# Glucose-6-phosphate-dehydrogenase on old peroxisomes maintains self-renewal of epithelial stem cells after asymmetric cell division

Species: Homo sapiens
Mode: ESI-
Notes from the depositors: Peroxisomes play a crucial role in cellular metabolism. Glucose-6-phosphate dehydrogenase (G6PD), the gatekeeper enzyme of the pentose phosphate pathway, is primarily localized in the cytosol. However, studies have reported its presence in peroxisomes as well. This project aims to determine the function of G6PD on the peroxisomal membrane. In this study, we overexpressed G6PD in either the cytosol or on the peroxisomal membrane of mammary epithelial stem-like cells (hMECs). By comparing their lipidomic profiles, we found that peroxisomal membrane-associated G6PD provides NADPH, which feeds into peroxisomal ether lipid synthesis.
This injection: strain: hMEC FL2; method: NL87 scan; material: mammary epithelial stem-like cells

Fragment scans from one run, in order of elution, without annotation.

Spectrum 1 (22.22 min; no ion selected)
703.2000  989, 710.8000  990, 719.6000  991, 723.4000  989, 736.5000  1000, 740.2000  988, 749.1000  994, 759.1000  987, 769.5000  993, 789.7000  994, 811.5000  991, 815.4000  1000, 831.9000  996, 841.9000  992, 854.7000  990, 867.5000  990, 877.7000  988, 880.3000  988, 913.4000  988, 919.8000  991

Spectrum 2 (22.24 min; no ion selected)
704.8000  1000, 711.2000  994, 734.2000  994, 735.2000  995, 754.6000  994, 756.0000  992, 767.2000  994, 790.1000  997, 800.5000  993, 813.1000  992, 820.6000  995, 829.5000  1000, 833.4000  994, 852.5000  996, 856.2000  993, 862.8000  998, 875.5000  999, 893.0000  997, 912.3000  998, 916.0000  997

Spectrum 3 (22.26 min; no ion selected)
723.1000  995, 726.8000  991, 745.8000  994, 752.2000  999, 763.3000  991, 785.3000  992, 791.6000  996, 792.8000  995, 795.3000  997, 808.2000  991, 814.6000  991, 822.1000  992, 834.9000  994, 838.6000  993, 847.5000  991, 854.0000  993, 863.1000  995, 884.6000  996, 887.0000  1000, 916.4000  991

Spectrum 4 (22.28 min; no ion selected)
704.5000  994, 721.1000  994, 728.5000  996, 737.6000  994, 760.5000  996, 776.9000  992, 793.4000  995, 799.8000  993, 807.4000  994, 816.4000  998, 840.3000  992, 855.6000  997, 863.1000  993, 865.9000  994, 872.2000  994, 878.8000  993, 886.1000  994, 895.1000  1000, 901.6000  997, 918.0000  992

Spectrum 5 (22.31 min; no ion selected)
702.5000  996, 703.8000  995, 710.2000  997, 719.2000  993, 723.0000  997, 725.5000  995, 729.3000  992, 735.7000  992, 748.6000  998, 772.5000  996, 785.4000  994, 801.9000  995, 853.9000  994, 857.7000  992, 867.9000  992, 870.3000  1000, 876.9000  1000, 880.7000  998, 893.3000  992, 917.3000  992

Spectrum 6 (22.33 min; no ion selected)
715.1000  974, 724.3000  971, 740.9000  973, 747.0000  971, 753.6000  972, 757.4000  974, 760.1000  977, 786.9000  971, 807.1000  974, 809.6000  973, 819.9000  1000, 826.2000  974, 839.1000  974, 845.5000  974, 851.9000  971, 855.6000  971, 861.9000  974, 878.5000  972, 901.5000  973, 915.4000  971

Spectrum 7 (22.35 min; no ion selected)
729.2000  653, 734.2000  649, 735.4000  648, 741.8000  648, 749.4000  650, 751.9000  653, 758.3000  657, 764.8000  648, 781.3000  653, 782.4000  651, 787.9000  648, 790.4000  1000, 797.8000  649, 804.4000  650, 824.7000  652, 827.2000  648, 843.8000  649, 860.2000  650, 873.1000  650, 890.9000  650

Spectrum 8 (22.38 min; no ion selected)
707.4000  901, 713.8000  901, 721.3000  901, 730.4000  906, 734.3000  902, 763.5000  903, 769.7000  903, 773.6000  902, 783.8000  906, 792.8000  902, 796.7000  901, 799.1000  907, 809.4000  902, 855.2000  900, 875.4000  904, 879.2000  903, 888.4000  912, 894.7000  905, 908.6000  902, 919.3000  1000

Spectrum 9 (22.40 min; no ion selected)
706.2000  627, 709.8000  631, 715.7000  1000, 741.9000  628, 754.3000  664, 771.2000  627, 810.7000  627, 818.2000  627, 831.1000  628, 834.7000  627, 856.6000  627, 873.1000  628, 879.6000  627, 880.6000  631, 889.6000  627, 890.7000  628, 893.4000  631, 897.1000  627, 906.0000  630, 919.0000  627

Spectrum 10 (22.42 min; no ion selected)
720.2000  987, 724.0000  988, 736.7000  993, 740.4000  992, 743.0000  989, 744.1000  989, 776.0000  990, 782.6000  987, 792.6000  988, 823.0000  987, 848.8000  1000, 851.4000  990, 855.1000  988, 861.5000  991, 865.4000  995, 878.0000  990, 884.5000  990, 894.7000  991, 907.4000  993, 918.5000  988

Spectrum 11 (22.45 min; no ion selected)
702.2000  684, 715.1000  681, 727.7000  682, 731.6000  682, 741.9000  682, 774.9000  682, 778.6000  685, 786.2000  924, 789.6000  1000, 794.0000  684, 810.5000  681, 817.0000  681, 820.8000  684, 824.5000  685, 833.5000  690, 837.3000  684, 841.0000  685, 866.7000  683, 899.8000  687, 913.5000  682

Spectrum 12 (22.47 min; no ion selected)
703.4000  1000, 713.9000  804, 743.0000  806, 766.0000  801, 772.5000  801, 776.4000  810, 782.5000  802, 788.9000  803, 806.6000  802, 809.2000  802, 811.9000  800, 828.4000  802, 838.8000  802, 841.3000  800, 844.9000  803, 851.3000  808, 875.4000  805, 881.8000  807, 891.9000  801, 914.8000  800
